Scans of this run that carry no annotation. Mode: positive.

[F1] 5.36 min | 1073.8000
BEGIN PEAKS
540.474 / 7
540.535 / 2
664.454 / 6
664.478 / 12
723.537 / 100
723.599 / 3
724.543 / 17
849.605 / 2
925.187 / 2
END PEAKS

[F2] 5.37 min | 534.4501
BEGIN PEAKS
70.066 / 1
88.077 / 2
88.113 / 4
88.123 / 1
106.087 / 25
129.052 / 1
165.089 / 15
262.254 / 2
397.040 / 1
427.083 / 2
429.364 / 1
429.385 / 1
439.123 / 1
517.417 / 1
534.451 / 100
END PEAKS

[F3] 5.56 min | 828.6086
BEGIN PEAKS
184.072 / 19
645.474 / 6
768.485 / 3
769.466 / 6
810.595 / 100
828.599 / 94
END PEAKS

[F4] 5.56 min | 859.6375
BEGIN PEAKS
184.072 / 4
283.021 / 22
413.264 / 100
469.333 / 50
469.381 / 9
577.507 / 3
577.529 / 9
594.458 / 12
599.499 / 8
625.510 / 15
718.454 / 19
777.534 / 21
799.466 / 11
799.550 / 9
800.545 / 13
825.747 / 9
830.011 / 5
830.450 / 9
839.564 / 2
839.811 / 9
END PEAKS

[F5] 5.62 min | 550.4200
BEGIN PEAKS
86.055 / 1
262.242 / 1
378.405 / 21
378.435 / 1
396.419 / 11
450.291 / 2
476.382 / 1
490.250 / 1
507.370 / 3
532.413 / 14
532.434 / 3
548.668 / 2
548.699 / 1
550.419 / 100
END PEAKS

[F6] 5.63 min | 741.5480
BEGIN PEAKS
184.073 / 3
503.291 / 1
552.501 / 1
558.480 / 11
569.486 / 1
600.487 / 1
682.472 / 23
693.447 / 1
694.435 / 1
706.539 / 1
724.544 / 1
730.544 / 7
731.528 / 1
731.566 / 1
739.177 / 2
741.544 / 100
END PEAKS

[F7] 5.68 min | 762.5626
BEGIN PEAKS
184.073 / 11
219.175 / 1
399.256 / 1
577.510 / 1
621.485 / 18
703.478 / 1
704.570 / 2
762.556 / 100
END PEAKS

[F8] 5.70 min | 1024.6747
BEGIN PEAKS
264.265 / 6
264.292 / 3
502.497 / 4
520.500 / 28
520.522 / 6
520.558 / 2
538.519 / 6
778.544 / 10
844.615 / 18
862.672 / 8
951.416 / 7
964.443 / 1
989.697 / 1
1006.586 / 3
1006.641 / 20
1006.675 / 40
1006.720 / 3
1007.515 / 1
1024.685 / 100
END PEAKS

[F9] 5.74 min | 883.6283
BEGIN PEAKS
100.113 / 4
184.066 / 1
304.025 / 1
604.523 / 2
604.550 / 1
605.523 / 1
605.550 / 2
606.542 / 4
720.417 / 1
720.457 / 1
778.565 / 1
781.575 / 1
801.533 / 1
823.515 / 16
839.529 / 1
854.018 / 1
854.032 / 1
866.590 / 1
883.627 / 100
END PEAKS

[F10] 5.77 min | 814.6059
BEGIN PEAKS
184.073 / 12
627.531 / 3
631.463 / 4
755.455 / 2
756.550 / 100
780.553 / 2
796.612 / 2
814.603 / 21
END PEAKS

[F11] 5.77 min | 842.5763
BEGIN PEAKS
184.072 / 9
240.064 / 4
419.233 / 3
725.540 / 3
758.558 / 3
771.574 / 3
771.600 / 1
783.557 / 1
784.579 / 24
824.640 / 6
825.404 / 1
842.573 / 100
END PEAKS

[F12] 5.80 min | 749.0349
BEGIN PEAKS
462.779 / 1
462.806 / 1
476.305 / 8
621.909 / 1
652.428 / 5
749.039 / 100
END PEAKS

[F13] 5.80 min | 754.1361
BEGIN PEAKS
124.994 / 3
125.000 / 5
184.070 / 100
620.499 / 12
621.485 / 4
703.556 / 9
704.579 / 16
705.588 / 7
725.553 / 62
726.560 / 36
727.571 / 20
727.621 / 9
745.464 / 23
END PEAKS

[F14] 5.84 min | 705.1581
BEGIN PEAKS
124.999 / 3
184.073 / 100
185.076 / 35
186.077 / 14
687.569 / 5
703.323 / 3
END PEAKS

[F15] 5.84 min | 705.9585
BEGIN PEAKS
86.098 / 2
125.001 / 4
184.073 / 100
185.076 / 33
186.076 / 14
687.583 / 3
END PEAKS

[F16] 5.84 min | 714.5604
BEGIN PEAKS
146.984 / 2
184.071 / 52
502.495 / 7
520.514 / 8
542.489 / 33
543.488 / 6
573.485 / 76
666.482 / 52
666.538 / 3
667.480 / 10
667.506 / 3
685.020 / 3
685.569 / 4
701.326 / 2
703.571 / 100
704.579 / 33
712.280 / 3
END PEAKS

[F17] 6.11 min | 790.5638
BEGIN PEAKS
184.072 / 18
369.345 / 1
649.517 / 5
732.547 / 46
790.568 / 100
END PEAKS

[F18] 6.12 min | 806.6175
BEGIN PEAKS
86.097 / 4
124.999 / 12
166.061 / 3
184.072 / 100
184.857 / 7
184.961 / 6
185.065 / 5
185.167 / 6
478.327 / 3
496.337 / 8
550.323 / 4
568.332 / 2
623.498 / 4
803.992 / 27
END PEAKS

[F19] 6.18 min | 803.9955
BEGIN PEAKS
146.981 / 4
184.072 / 16
185.074 / 2
599.504 / 8
621.484 / 94
745.477 / 100
758.562 / 4
780.555 / 2
782.557 / 8
782.584 / 4
783.548 / 3
783.575 / 6
784.566 / 4
801.980 / 3
END PEAKS

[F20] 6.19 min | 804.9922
BEGIN PEAKS
146.982 / 6
184.072 / 9
313.275 / 5
489.243 / 3
599.491 / 7
621.484 / 100
622.487 / 41
717.590 / 4
745.474 / 87
746.478 / 45
781.546 / 3
783.569 / 4
END PEAKS

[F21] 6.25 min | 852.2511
BEGIN PEAKS
184.077 / 3
266.992 / 5
281.048 / 3
341.010 / 3
343.014 / 3
355.067 / 13
356.064 / 14
357.064 / 14
371.101 / 12
372.106 / 5
373.082 / 4
429.085 / 4
430.089 / 4
431.088 / 12
445.107 / 7
445.125 / 5
446.105 / 3
446.151 / 3
503.116 / 3
505.091 / 3
519.148 / 3
520.142 / 3
579.536 / 9
624.503 / 5
765.503 / 4
792.508 / 3
817.213 / 11
852.245 / 100
END PEAKS

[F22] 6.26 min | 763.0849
BEGIN PEAKS
124.999 / 3
126.002 / 3
184.071 / 75
185.073 / 53
185.089 / 7
186.076 / 31
186.098 / 4
187.079 / 13
188.084 / 10
496.346 / 6
497.349 / 3
576.502 / 5
758.604 / 6
759.571 / 100
END PEAKS

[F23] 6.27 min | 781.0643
BEGIN PEAKS
146.979 / 15
184.073 / 25
466.239 / 6
575.494 / 16
576.515 / 18
597.483 / 61
598.487 / 75
721.471 / 57
722.476 / 100
758.573 / 12
779.064 / 9
781.070 / 6
END PEAKS

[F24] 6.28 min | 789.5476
BEGIN PEAKS
166.061 / 1
184.071 / 17
222.100 / 1
459.224 / 1
478.257 / 2
478.333 / 5
502.313 / 1
502.333 / 3
526.320 / 1
526.337 / 2
566.372 / 1
588.349 / 1
644.402 / 1
648.522 / 1
661.410 / 1
662.387 / 2
671.448 / 2
685.470 / 2
714.456 / 3
730.484 / 3
757.538 / 2
757.555 / 4
757.583 / 1
760.510 / 1
772.533 / 12
772.567 / 5
785.578 / 1
789.542 / 100
END PEAKS

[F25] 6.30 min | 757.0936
BEGIN PEAKS
184.072 / 100
185.074 / 7
732.552 / 11
END PEAKS

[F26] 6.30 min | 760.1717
BEGIN PEAKS
124.999 / 5
184.072 / 100
185.075 / 39
186.077 / 16
758.147 / 7
END PEAKS

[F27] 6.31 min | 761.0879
BEGIN PEAKS
124.999 / 4
184.072 / 100
185.076 / 35
186.077 / 19
759.146 / 3
END PEAKS

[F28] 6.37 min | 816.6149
BEGIN PEAKS
184.072 / 20
758.566 / 100
END PEAKS

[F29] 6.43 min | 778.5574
BEGIN PEAKS
184.072 / 11
579.532 / 26
637.513 / 22
776.125 / 1
778.566 / 100
END PEAKS

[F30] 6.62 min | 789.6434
BEGIN PEAKS
184.073 / 100
185.076 / 7
186.076 / 7
606.497 / 17
648.501 / 5
729.494 / 10
730.481 / 98
731.602 / 11
771.631 / 6
772.579 / 13
782.554 / 4
784.584 / 8
END PEAKS

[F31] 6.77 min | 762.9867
BEGIN PEAKS
124.999 / 4
184.073 / 100
185.075 / 29
186.077 / 13
760.156 / 4
END PEAKS

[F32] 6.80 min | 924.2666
BEGIN PEAKS
147.066 / 1
221.082 / 2
223.061 / 2
266.995 / 1
267.010 / 1
281.053 / 5
297.080 / 2
341.019 / 8
355.068 / 22
371.098 / 21
389.094 / 1
415.035 / 1
427.716 / 1
429.086 / 17
445.117 / 11
503.097 / 2
519.138 / 3
577.102 / 1
577.138 / 1
651.159 / 1
837.611 / 2
864.528 / 1
889.228 / 12
924.266 / 100
END PEAKS

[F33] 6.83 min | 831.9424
BEGIN PEAKS
86.101 / 2
125.004 / 3
184.073 / 30
341.309 / 6
647.448 / 4
648.568 / 31
649.512 / 84
744.618 / 6
772.551 / 31
772.588 / 7
773.509 / 100
780.629 / 2
786.617 / 4
810.588 / 29
811.604 / 12
811.631 / 5
812.569 / 2
812.624 / 6
812.662 / 2
813.275 / 3
829.932 / 3
END PEAKS

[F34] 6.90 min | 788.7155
BEGIN PEAKS
86.098 / 3
125.000 / 8
184.072 / 100
185.075 / 56
186.076 / 30
525.368 / 3
526.371 / 3
786.088 / 18
END PEAKS

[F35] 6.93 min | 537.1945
BEGIN PEAKS
73.049 / 3
147.065 / 19
148.066 / 6
207.031 / 4
208.035 / 3
221.082 / 7
222.086 / 6
223.061 / 2
265.018 / 4
266.020 / 4
281.050 / 83
282.051 / 100
326.966 / 13
327.965 / 19
341.017 / 8
342.017 / 15
415.034 / 10
416.033 / 40
503.113 / 3
504.108 / 66
520.137 / 54
END PEAKS

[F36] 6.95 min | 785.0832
BEGIN PEAKS
125.001 / 2
184.072 / 100
185.076 / 9
186.071 / 2
604.547 / 2
760.584 / 4
782.565 / 4
783.553 / 3
785.077 / 4
END PEAKS

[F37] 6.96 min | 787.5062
BEGIN PEAKS
86.098 / 3
125.000 / 9
184.072 / 100
184.961 / 5
185.075 / 41
524.368 / 3
525.372 / 5
604.534 / 3
785.088 / 23
END PEAKS

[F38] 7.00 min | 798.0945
BEGIN PEAKS
124.998 / 2
184.072 / 100
185.074 / 10
502.329 / 3
625.518 / 5
626.519 / 4
749.509 / 5
750.512 / 7
786.600 / 41
787.599 / 43
788.614 / 4
796.061 / 2
END PEAKS

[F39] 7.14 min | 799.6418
BEGIN PEAKS
184.072 / 14
185.075 / 4
186.076 / 2
756.500 / 2
799.639 / 100
END PEAKS

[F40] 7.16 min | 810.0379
BEGIN PEAKS
184.072 / 100
625.519 / 2
626.515 / 4
651.530 / 2
750.514 / 6
750.538 / 5
750.585 / 3
784.559 / 2
785.575 / 4
785.626 / 3
785.662 / 2
807.592 / 3
808.011 / 6
END PEAKS

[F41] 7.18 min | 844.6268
BEGIN PEAKS
184.072 / 7
639.570 / 1
661.563 / 1
784.585 / 2
785.540 / 11
786.600 / 37
786.666 / 1
844.616 / 100
END PEAKS

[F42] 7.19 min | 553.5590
BEGIN PEAKS
252.267 / 3
253.270 / 3
264.268 / 35
265.271 / 39
282.279 / 6
283.281 / 5
505.515 / 3
517.517 / 10
535.527 / 100
END PEAKS

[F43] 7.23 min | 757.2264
BEGIN PEAKS
184.072 / 100
616.562 / 7
END PEAKS

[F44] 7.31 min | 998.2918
BEGIN PEAKS
73.063 / 1
147.069 / 2
223.063 / 1
265.021 / 1
277.131 / 1
281.049 / 2
281.061 / 1
341.017 / 6
341.033 / 1
355.067 / 17
371.099 / 19
429.090 / 12
445.097 / 1
445.121 / 9
503.097 / 8
503.128 / 1
519.151 / 1
624.580 / 2
720.578 / 1
725.168 / 1
798.695 / 1
963.253 / 9
963.321 / 2
981.576 / 2
998.291 / 100
END PEAKS

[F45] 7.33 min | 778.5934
BEGIN PEAKS
294.314 / 3
307.299 / 3
361.271 / 18
387.288 / 100
392.291 / 47
418.304 / 14
510.298 / 6
637.552 / 44
760.562 / 5
END PEAKS

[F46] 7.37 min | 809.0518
BEGIN PEAKS
184.073 / 100
492.401 / 7
504.334 / 5
504.352 / 10
604.542 / 5
624.570 / 39
625.510 / 13
625.532 / 15
625.568 / 60
626.520 / 24
626.565 / 7
627.583 / 7
650.565 / 8
668.567 / 8
748.549 / 56
748.585 / 15
749.473 / 6
749.510 / 5
749.539 / 34
749.575 / 56
749.618 / 8
750.526 / 22
750.570 / 45
750.607 / 6
751.526 / 9
784.598 / 33
788.589 / 6
806.566 / 6
END PEAKS

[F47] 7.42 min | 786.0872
BEGIN PEAKS
125.000 / 2
184.072 / 100
185.075 / 5
END PEAKS

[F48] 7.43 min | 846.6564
BEGIN PEAKS
184.072 / 20
787.550 / 3
788.612 / 100
END PEAKS

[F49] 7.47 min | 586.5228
BEGIN PEAKS
285.242 / 5
286.245 / 10
287.248 / 5
311.258 / 4
312.263 / 10
313.267 / 11
314.278 / 9
315.280 / 8
339.291 / 4
340.293 / 8
341.297 / 7
549.480 / 3
550.493 / 2
551.494 / 100
569.504 / 7
586.531 / 38
END PEAKS

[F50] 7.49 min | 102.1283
BEGIN PEAKS
58.067 / 4
60.048 / 100
60.084 / 14
102.128 / 54
END PEAKS

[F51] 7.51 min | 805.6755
BEGIN PEAKS
184.072 / 16
185.075 / 1
413.275 / 1
414.265 / 1
590.594 / 1
598.588 / 1
622.491 / 1
622.598 / 1
664.576 / 2
728.596 / 1
737.580 / 1
746.466 / 1
746.596 / 3
773.647 / 1
774.674 / 1
787.656 / 1
788.615 / 1
788.651 / 1
796.632 / 1
799.628 / 1
799.662 / 1
805.667 / 100
END PEAKS

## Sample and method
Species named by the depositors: Homo sapiens
Title: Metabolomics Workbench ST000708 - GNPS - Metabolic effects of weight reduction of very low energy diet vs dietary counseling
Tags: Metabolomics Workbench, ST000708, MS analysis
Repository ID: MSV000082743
